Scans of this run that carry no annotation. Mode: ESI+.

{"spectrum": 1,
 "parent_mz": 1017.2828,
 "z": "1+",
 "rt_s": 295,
 "peaks": {"1017.2838": 100, "395.0949": 29, "891.2519": 27, "455.1160": 12, "619.1636": 8, "765.2200": 8, "745.1959": 7, "563.1772": 5, "269.0628": 2, "519.1443": 2, "871.2305": 2, "335.1001": 2, "127.0386": 2, "147.0441": 2}}

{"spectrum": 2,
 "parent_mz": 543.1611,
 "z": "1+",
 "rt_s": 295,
 "peaks": {"273.0867": 100, "417.1294": 23, "245.0932": 9, "399.1188": 7, "543.1644": 6, "127.0393": 5, "363.2517": 4, "227.0823": 3, "255.0759": 2, "350.1031": 2, "201.0012": 2, "136.8209": 2, "146.0054": 1, "167.8825": 1}}

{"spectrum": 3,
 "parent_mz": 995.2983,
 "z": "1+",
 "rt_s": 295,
 "peaks": {"147.0440": 100, "127.0391": 59, "597.1802": 5, "373.1117": 4, "145.0495": 4, "415.1224": 3, "109.0288": 3, "417.1178": 3, "435.1296": 3, "255.0654": 3, "579.1708": 3, "271.0815": 3, "205.0474": 3, "253.0708": 3}}

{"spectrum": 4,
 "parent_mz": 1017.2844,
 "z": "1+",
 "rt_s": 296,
 "peaks": {"1017.2861": 100, "891.2510": 30, "395.0941": 19, "455.1153": 14, "619.1644": 12, "765.2161": 9, "857.8869": 9, "842.5587": 7, "919.3146": 7, "633.1669": 6}}

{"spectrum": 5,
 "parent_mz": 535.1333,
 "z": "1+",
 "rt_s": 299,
 "peaks": {"535.1315": 100, "409.1002": 33, "287.0546": 13, "265.0580": 11, "127.0390": 2, "177.0545": 2, "85.0290": 1, "109.0287": 1, "337.0784": 1, "159.0284": 1, "355.1161": 1, "137.0596": 1, "391.0872": 1, "257.0626": 1}}

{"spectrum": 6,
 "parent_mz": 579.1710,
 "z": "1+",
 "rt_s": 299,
 "peaks": {"147.0440": 100, "420.2234": 22, "335.1345": 21, "127.0390": 20, "70.0658": 15, "448.2188": 15, "183.1490": 10, "307.1393": 6, "533.3090": 5, "240.1703": 4, "86.0969": 4, "167.0702": 4, "211.1442": 3, "561.3030": 3}}

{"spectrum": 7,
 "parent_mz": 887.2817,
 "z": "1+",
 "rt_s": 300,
 "peaks": {"147.0440": 100, "275.0911": 23, "127.0391": 18, "293.1018": 9, "201.0542": 4, "291.0855": 3, "107.0495": 3, "597.1824": 2, "145.0494": 2, "85.0290": 2, "109.0286": 1, "271.0818": 1, "111.0443": 1, "169.0497": 1}}

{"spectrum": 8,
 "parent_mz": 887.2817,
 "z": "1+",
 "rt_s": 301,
 "peaks": {"147.0440": 100, "275.0917": 25, "127.0391": 18, "293.1023": 7, "177.0543": 6, "859.6390": 5, "433.0762": 5, "291.0857": 4, "201.0551": 4, "583.4715": 4, "170.8487": 4, "530.4536": 4, "119.0602": 3}}

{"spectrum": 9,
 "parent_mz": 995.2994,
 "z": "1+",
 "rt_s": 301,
 "peaks": {"147.0440": 100, "127.0389": 35, "205.0471": 7, "177.0544": 5, "109.0289": 5, "591.2014": 4, "900.6880": 3, "529.6353": 3, "688.9106": 3, "367.8417": 3, "119.9356": 3, "207.0663": 3, "244.1084": 3, "128.0321": 3}}

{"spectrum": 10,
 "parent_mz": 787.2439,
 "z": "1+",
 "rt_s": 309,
 "peaks": {"177.0546": 100, "127.0390": 73, "325.1064": 71, "201.0546": 70, "355.1171": 69, "337.1066": 48, "175.0389": 35, "305.0795": 23, "137.0596": 19, "149.0598": 17, "179.0706": 14, "231.0651": 12, "133.0280": 11, "147.0441": 11}}

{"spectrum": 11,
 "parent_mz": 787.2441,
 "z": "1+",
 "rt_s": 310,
 "peaks": {"177.0546": 100, "325.1068": 78, "201.0546": 64, "127.0391": 64, "355.1174": 61, "337.1073": 44, "175.0390": 29, "305.0805": 22, "149.0596": 15, "137.0597": 13, "231.0651": 13, "179.0700": 9, "193.0496": 9, "133.0281": 8}}

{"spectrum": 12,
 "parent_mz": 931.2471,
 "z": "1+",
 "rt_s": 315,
 "peaks": {"931.2463": 100, "805.2181": 31, "455.1169": 21, "679.1815": 17, "329.0840": 13, "207.0649": 4, "185.0394": 4, "497.2792": 4, "163.1440": 3, "317.6920": 3, "216.8744": 3, "225.8484": 3, "82.9101": 3}}

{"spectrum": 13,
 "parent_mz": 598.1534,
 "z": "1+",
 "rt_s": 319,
 "peaks": {"292.0578": 100, "598.1524": 59, "536.1514": 13, "329.0830": 3, "177.0542": 3, "417.1290": 2, "178.0579": 2, "538.1322": 2, "454.1121": 1, "146.0325": 1}}

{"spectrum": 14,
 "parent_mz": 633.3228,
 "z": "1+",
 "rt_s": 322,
 "peaks": {"633.3212": 100, "601.2949": 23, "507.1357": 3, "615.3116": 1, "506.1334": 1, "185.0417": 1, "177.0553": 1, "127.0391": 1, "555.2977": 1}}

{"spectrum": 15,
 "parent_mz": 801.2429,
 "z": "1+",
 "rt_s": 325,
 "peaks": {"207.0651": 100, "175.0389": 13, "127.0390": 10, "161.0960": 3, "351.1445": 2, "145.0494": 2, "189.0911": 2, "85.0289": 1, "105.0701": 1, "109.0287": 1, "99.0443": 1, "179.1065": 1, "163.1117": 1}}

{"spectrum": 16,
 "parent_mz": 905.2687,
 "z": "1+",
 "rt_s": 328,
 "peaks": {"905.2666": 100, "793.2152": 72, "667.1827": 43, "347.0943": 20, "779.2297": 7, "287.0732": 4, "791.2128": 4, "469.1057": 4, "177.0550": 3, "607.1606": 3, "665.1665": 3, "571.1397": 2, "127.0390": 2, "459.1479": 2}}

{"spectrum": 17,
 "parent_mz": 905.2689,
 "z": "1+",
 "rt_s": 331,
 "peaks": {"905.2667": 100, "793.2141": 56, "667.1844": 30, "347.0933": 18, "779.2327": 10, "791.1954": 6, "469.1110": 4, "177.0546": 3, "127.0386": 3, "459.1464": 3, "529.1322": 3, "733.1953": 3, "517.2518": 3, "599.8375": 3}}

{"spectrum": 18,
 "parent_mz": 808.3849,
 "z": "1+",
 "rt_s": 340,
 "peaks": {"808.3852": 100, "718.3532": 17, "730.3533": 10, "127.0389": 7, "790.3725": 5, "690.3557": 4, "105.0336": 3, "688.3436": 3, "748.3673": 2, "700.3479": 2, "177.0537": 1, "333.2260": 1, "115.8471": 1, "698.1429": 1}}

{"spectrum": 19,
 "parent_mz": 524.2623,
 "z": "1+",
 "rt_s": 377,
 "peaks": {"277.1797": 100, "351.2163": 63, "431.1834": 44, "104.1072": 21, "184.0730": 20, "492.2343": 13, "295.1893": 12, "474.2269": 9, "524.2659": 7, "399.2309": 6, "249.1831": 6, "256.7888": 6, "231.1775": 6, "223.0637": 6}}

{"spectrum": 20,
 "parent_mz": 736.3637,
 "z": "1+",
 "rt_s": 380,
 "peaks": {"704.3361": 100, "676.3410": 63, "736.3626": 51, "304.2635": 10, "335.2025": 8, "82.9071": 5, "335.1671": 5, "540.1794": 5, "335.2359": 4, "356.4278": 4, "81.0556": 3}}

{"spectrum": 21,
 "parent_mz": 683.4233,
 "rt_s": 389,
 "peaks": {"638.3654": 100, "610.3710": 25, "452.2876": 17, "525.2827": 13, "593.3438": 12, "339.2021": 10, "311.2065": 7, "497.2870": 7, "480.2610": 7, "424.2924": 6, "268.1645": 6, "183.1490": 5, "620.3553": 4, "324.2291": 4}}

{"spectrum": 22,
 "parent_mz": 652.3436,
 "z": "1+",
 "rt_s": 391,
 "peaks": {"183.1490": 100, "312.0977": 60, "494.2423": 43, "70.0657": 42, "409.1509": 40, "522.2358": 27, "211.1445": 20, "268.1642": 18, "240.1711": 15, "272.1017": 15, "255.0762": 12, "349.1857": 10, "476.2265": 9, "173.0715": 9}}

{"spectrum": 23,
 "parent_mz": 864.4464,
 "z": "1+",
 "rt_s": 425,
 "peaks": {"864.4461": 100, "790.3771": 12, "91.8153": 12, "81.7150": 7, "104.2682": 6, "164.2808": 6, "87.4569": 6, "69.1773": 5, "95.3815": 5}}

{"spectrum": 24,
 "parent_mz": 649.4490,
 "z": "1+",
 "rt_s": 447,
 "peaks": {"223.1300": 100, "177.0882": 93, "253.1405": 65, "207.0987": 51, "193.1195": 37, "269.1718": 10, "299.1827": 8, "369.2245": 5, "131.1065": 5, "283.1512": 4, "59.0499": 3, "297.1669": 2, "267.1558": 2, "251.1249": 2}}

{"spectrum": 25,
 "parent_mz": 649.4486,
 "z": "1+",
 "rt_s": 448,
 "peaks": {"223.1299": 100, "177.0882": 91, "253.1404": 60, "207.0986": 52, "193.1194": 35, "299.1823": 9, "269.1716": 8, "131.1066": 6, "369.2240": 4, "283.1505": 4, "59.0499": 4, "251.1253": 2, "297.1664": 2, "339.2151": 2}}

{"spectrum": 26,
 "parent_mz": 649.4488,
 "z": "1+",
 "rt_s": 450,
 "peaks": {"223.1299": 100, "177.0882": 92, "253.1404": 61, "207.0988": 51, "193.1195": 39, "269.1718": 9, "299.1823": 9, "369.2245": 5, "131.1066": 5, "283.1505": 5, "59.0499": 4, "251.1249": 3, "297.1682": 3, "339.2118": 2}}

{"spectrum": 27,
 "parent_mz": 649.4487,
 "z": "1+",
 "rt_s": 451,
 "peaks": {"223.1300": 100, "177.0882": 97, "207.0988": 58, "253.1405": 56, "193.1195": 40, "299.1821": 8, "269.1720": 7, "369.2240": 6, "131.1066": 4, "283.1508": 3, "59.0499": 3, "297.1679": 3, "339.2142": 3, "251.1250": 2}}

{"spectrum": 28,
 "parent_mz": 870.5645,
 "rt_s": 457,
 "peaks": {"870.5638": 100, "592.2672": 24, "531.2385": 12, "519.2387": 12, "591.2595": 11, "520.2463": 9, "548.2778": 6, "533.2545": 5, "593.2736": 3, "459.2170": 3, "838.5377": 3, "492.2519": 3, "460.2245": 2, "560.2413": 2}}

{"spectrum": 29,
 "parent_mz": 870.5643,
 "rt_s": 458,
 "peaks": {"870.5637": 100, "592.2668": 25, "531.2386": 13, "519.2385": 13, "591.2596": 10, "520.2460": 9, "548.2778": 7, "533.2541": 5, "593.2746": 3, "838.5383": 3, "459.2167": 3, "492.2525": 3, "460.2256": 3, "560.2411": 2}}

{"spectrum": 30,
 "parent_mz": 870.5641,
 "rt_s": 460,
 "peaks": {"870.5634": 100, "592.2668": 25, "519.2384": 13, "531.2385": 13, "591.2596": 10, "520.2460": 9, "548.2777": 7, "533.2540": 6, "593.2744": 5, "838.5374": 3, "459.2168": 3, "492.2517": 3, "460.2251": 3, "560.2411": 2}}

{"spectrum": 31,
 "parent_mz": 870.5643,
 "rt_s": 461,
 "peaks": {"870.5634": 100, "592.2668": 24, "531.2386": 13, "519.2382": 12, "591.2599": 11, "520.2459": 9, "548.2775": 7, "533.2534": 5, "593.2747": 5, "459.2162": 4, "838.5375": 4, "492.2514": 3, "460.2247": 2, "560.2413": 2}}

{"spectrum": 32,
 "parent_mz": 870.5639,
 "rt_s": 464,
 "peaks": {"870.5632": 100, "592.2668": 26, "531.2384": 12, "519.2385": 12, "591.2595": 10, "520.2461": 9, "548.2778": 7, "533.2541": 7, "593.2744": 5, "838.5370": 3, "459.2173": 3, "492.2515": 3, "460.2248": 3, "594.2807": 2}}

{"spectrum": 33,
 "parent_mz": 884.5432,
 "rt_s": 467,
 "peaks": {"884.5432": 100, "605.2391": 38, "545.2178": 35, "606.2457": 29, "533.2177": 18, "547.2339": 11, "534.2253": 10, "562.2568": 8, "852.5173": 7, "607.2539": 6, "574.2200": 5, "517.2233": 3, "474.2045": 3, "506.2307": 3}}

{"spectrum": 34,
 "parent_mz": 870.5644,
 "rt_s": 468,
 "peaks": {"870.5641": 100, "592.2675": 24, "531.2388": 12, "519.2388": 12, "591.2596": 10, "520.2462": 8, "548.2778": 6, "533.2551": 6, "593.2751": 5, "838.5374": 3, "492.2519": 3, "459.2171": 3, "460.2249": 3, "560.2405": 2}}

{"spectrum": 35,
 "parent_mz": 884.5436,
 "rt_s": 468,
 "peaks": {"884.5434": 100, "605.2391": 38, "545.2180": 38, "606.2462": 32, "533.2177": 20, "547.2339": 11, "534.2250": 9, "852.5177": 8, "562.2568": 8, "607.2549": 5, "574.2205": 5, "546.2239": 4, "474.2043": 3, "517.2236": 3}}

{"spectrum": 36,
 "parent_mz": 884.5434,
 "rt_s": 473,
 "peaks": {"884.5432": 100, "605.2391": 33, "545.2180": 33, "606.2459": 29, "533.2173": 18, "547.2337": 11, "534.2247": 8, "852.5172": 7, "607.2551": 7, "562.2572": 6, "574.2194": 4, "474.2033": 3, "546.2226": 3, "530.2300": 3}}

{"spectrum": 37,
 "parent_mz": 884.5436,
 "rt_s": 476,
 "peaks": {"884.5433": 100, "605.2392": 33, "545.2181": 31, "606.2460": 26, "533.2177": 16, "547.2340": 9, "534.2247": 8, "562.2576": 7, "852.5161": 7, "607.2551": 5, "574.2211": 4, "546.2239": 3, "474.2043": 3, "517.2231": 3}}

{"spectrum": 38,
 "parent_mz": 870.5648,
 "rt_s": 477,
 "peaks": {"870.5640": 100, "592.2672": 22, "519.2388": 13, "531.2390": 12, "591.2599": 11, "520.2462": 9, "548.2781": 7, "533.2545": 5, "593.2746": 4, "492.2521": 3, "838.5377": 3, "459.2177": 3, "460.2252": 3, "560.2416": 2}}

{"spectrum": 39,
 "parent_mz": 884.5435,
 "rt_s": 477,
 "peaks": {"884.5432": 100, "605.2391": 37, "545.2179": 33, "606.2459": 28, "533.2177": 18, "547.2336": 11, "534.2245": 9, "562.2579": 7, "852.5163": 7, "607.2552": 6, "574.2202": 5, "546.2230": 3, "474.2048": 3, "530.2300": 3}}

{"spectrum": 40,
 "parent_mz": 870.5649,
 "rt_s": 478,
 "peaks": {"870.5641": 100, "592.2671": 24, "519.2388": 12, "531.2389": 12, "591.2596": 11, "520.2465": 9, "548.2780": 7, "533.2545": 5, "593.2755": 4, "838.5388": 4, "459.2174": 3, "492.2514": 2, "460.2248": 2, "560.2413": 2}}

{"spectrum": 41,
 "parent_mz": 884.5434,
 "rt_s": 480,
 "peaks": {"884.5431": 100, "605.2391": 35, "545.2179": 33, "606.2458": 29, "533.2175": 18, "547.2337": 10, "534.2242": 9, "852.5170": 8, "562.2576": 7, "607.2546": 5, "574.2207": 4, "546.2228": 3, "474.2043": 3, "530.2310": 3}}

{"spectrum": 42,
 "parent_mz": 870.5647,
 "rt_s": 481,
 "peaks": {"870.5638": 100, "592.2670": 24, "531.2388": 13, "519.2387": 12, "591.2595": 11, "520.2464": 9, "548.2780": 6, "533.2542": 5, "593.2748": 4, "838.5366": 3, "459.2174": 3, "492.2520": 3, "460.2247": 2, "560.2413": 2}}

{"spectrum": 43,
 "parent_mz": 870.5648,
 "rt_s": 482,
 "peaks": {"870.5639": 100, "592.2675": 27, "519.2388": 13, "531.2386": 13, "591.2596": 11, "520.2462": 9, "548.2783": 7, "533.2540": 6, "593.2748": 4, "838.5382": 3, "459.2169": 3, "492.2513": 3, "460.2260": 3, "560.2412": 2}}

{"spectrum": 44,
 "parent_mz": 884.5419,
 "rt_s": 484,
 "peaks": {"884.5432": 100, "605.2392": 37, "545.2180": 34, "606.2459": 29, "533.2174": 18, "547.2341": 10, "534.2249": 9, "852.5168": 8, "562.2570": 7, "607.2535": 5, "574.2197": 4, "517.2233": 3, "474.2040": 3, "546.2232": 3}}

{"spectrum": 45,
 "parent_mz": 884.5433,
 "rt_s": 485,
 "peaks": {"884.5432": 100, "605.2392": 33, "545.2180": 29, "606.2460": 25, "533.2174": 17, "547.2334": 8, "852.5180": 8, "562.2571": 7, "534.2247": 7, "607.2538": 4, "574.2195": 3, "546.2229": 3, "474.2042": 3, "517.2239": 2}}

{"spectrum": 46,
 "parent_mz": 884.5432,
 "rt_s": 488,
 "peaks": {"884.5431": 100, "605.2390": 34, "545.2180": 32, "606.2458": 26, "533.2172": 17, "547.2338": 10, "534.2244": 9, "852.5163": 7, "562.2568": 7, "607.2540": 5, "574.2197": 4, "546.2219": 3, "474.2041": 3, "473.1962": 3}}

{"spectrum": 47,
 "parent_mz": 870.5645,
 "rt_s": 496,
 "peaks": {"870.5636": 100, "592.2670": 26, "531.2387": 13, "519.2385": 12, "591.2596": 11, "520.2462": 9, "548.2781": 6, "533.2543": 6, "593.2748": 4, "838.5379": 3, "459.2169": 3, "492.2516": 3, "460.2255": 3, "560.2410": 2}}

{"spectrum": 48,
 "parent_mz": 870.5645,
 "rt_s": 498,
 "peaks": {"870.5636": 100, "592.2670": 27, "519.2385": 13, "531.2385": 13, "591.2596": 11, "520.2463": 10, "548.2776": 7, "533.2539": 5, "593.2746": 4, "459.2176": 4, "838.5381": 3, "492.2513": 3, "460.2240": 2, "560.2413": 2}}

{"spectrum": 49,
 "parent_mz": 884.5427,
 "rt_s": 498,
 "peaks": {"884.5432": 100, "605.2391": 38, "545.2179": 35, "606.2460": 29, "533.2173": 18, "547.2335": 11, "534.2239": 9, "852.5172": 8, "562.2569": 7, "607.2545": 5, "574.2197": 4, "474.2045": 3, "517.2228": 3, "530.2313": 3}}

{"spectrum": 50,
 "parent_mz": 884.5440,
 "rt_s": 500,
 "peaks": {"884.5433": 100, "605.2390": 36, "545.2178": 32, "606.2459": 27, "533.2176": 18, "547.2336": 11, "534.2245": 9, "852.5170": 8, "562.2567": 7, "607.2536": 6, "574.2200": 4, "474.2051": 3, "517.2228": 3, "546.2233": 3}}

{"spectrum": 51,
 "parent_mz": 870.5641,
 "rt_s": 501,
 "peaks": {"870.5638": 100, "592.2672": 23, "519.2388": 12, "531.2388": 11, "591.2598": 10, "520.2466": 8, "548.2780": 6, "533.2541": 5, "838.5380": 4, "593.2749": 4, "492.2518": 3, "459.2176": 3, "460.2248": 2, "560.2418": 2}}

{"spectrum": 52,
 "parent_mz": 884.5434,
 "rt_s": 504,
 "peaks": {"884.5430": 100, "605.2388": 34, "545.2177": 31, "606.2458": 26, "533.2172": 17, "547.2333": 10, "534.2244": 9, "852.5168": 7, "562.2570": 7, "607.2545": 4, "574.2197": 4, "474.2040": 3, "517.2228": 3, "506.2300": 3}}

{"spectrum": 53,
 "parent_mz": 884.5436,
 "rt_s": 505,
 "peaks": {"884.5432": 100, "605.2390": 40, "545.2178": 37, "606.2462": 31, "533.2174": 19, "547.2335": 12, "534.2244": 10, "852.5162": 8, "562.2566": 7, "607.2547": 5, "574.2203": 5, "474.2037": 4, "546.2233": 4, "473.1978": 3}}

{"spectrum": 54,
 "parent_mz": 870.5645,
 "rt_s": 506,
 "peaks": {"870.5634": 100, "592.2670": 23, "531.2386": 13, "519.2385": 12, "591.2595": 11, "520.2458": 9, "548.2774": 6, "533.2539": 5, "593.2750": 4, "838.5371": 3, "459.2174": 3, "492.2510": 3, "460.2243": 2, "560.2401": 2}}

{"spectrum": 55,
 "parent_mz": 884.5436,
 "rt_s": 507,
 "peaks": {"884.5425": 100, "605.2391": 32, "545.2178": 29, "606.2454": 27, "547.2334": 15, "533.2172": 14, "607.2544": 14, "534.2241": 8, "852.5169": 7, "562.2568": 6, "574.2200": 4, "546.2220": 3, "530.2294": 3, "506.2320": 3}}

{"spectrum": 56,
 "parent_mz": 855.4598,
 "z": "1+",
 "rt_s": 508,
 "peaks": {"577.2352": 100, "855.4588": 100, "599.2192": 83, "282.9794": 39, "300.9901": 21, "595.2455": 21, "313.2740": 19, "335.2573": 14, "317.1788": 13, "264.9693": 11, "617.2347": 9, "341.0212": 7, "618.2606": 6, "359.0322": 5}}

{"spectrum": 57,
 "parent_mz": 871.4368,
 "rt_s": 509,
 "peaks": {"593.2767": 100, "533.2546": 46, "592.2678": 39, "333.1509": 28, "611.2178": 28, "313.2736": 20, "633.2018": 20, "615.1918": 18, "372.9885": 16, "335.2577": 14, "871.4443": 12, "407.1875": 7, "354.9779": 6, "298.9514": 6}}

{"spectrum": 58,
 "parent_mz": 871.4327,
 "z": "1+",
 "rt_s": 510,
 "peaks": {"333.1507": 100, "313.2733": 71, "372.9884": 58, "593.2783": 56, "611.2179": 50, "335.2574": 46, "592.2683": 30, "633.2039": 29, "615.1915": 29, "533.2552": 27, "354.9775": 25, "298.9515": 25, "407.1869": 21, "262.9296": 11}}

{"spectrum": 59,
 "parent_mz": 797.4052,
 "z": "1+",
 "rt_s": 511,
 "peaks": {"333.1505": 100, "469.1430": 38, "282.9667": 22, "463.1531": 15, "226.9398": 14, "571.4712": 10, "389.1775": 8, "184.0736": 7, "445.1455": 6, "331.1353": 4, "747.3017": 4, "244.9512": 4, "313.2745": 3, "446.6598": 3}}

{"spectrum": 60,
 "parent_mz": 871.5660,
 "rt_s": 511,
 "peaks": {"611.2175": 100, "333.1507": 92, "871.5739": 75, "313.2733": 70, "633.2019": 56, "593.2809": 55, "615.1915": 53, "372.9883": 49, "335.2586": 44, "354.9784": 25, "533.2543": 21, "592.2674": 20, "407.1869": 18, "298.9516": 16}}

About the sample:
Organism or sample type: Saponaria officinalis
MS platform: Orbitrap Fusion
Study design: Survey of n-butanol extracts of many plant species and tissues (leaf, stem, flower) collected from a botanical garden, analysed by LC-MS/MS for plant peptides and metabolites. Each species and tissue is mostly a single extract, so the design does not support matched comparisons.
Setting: botanical garden, adult live plants
Material: leaf
Study: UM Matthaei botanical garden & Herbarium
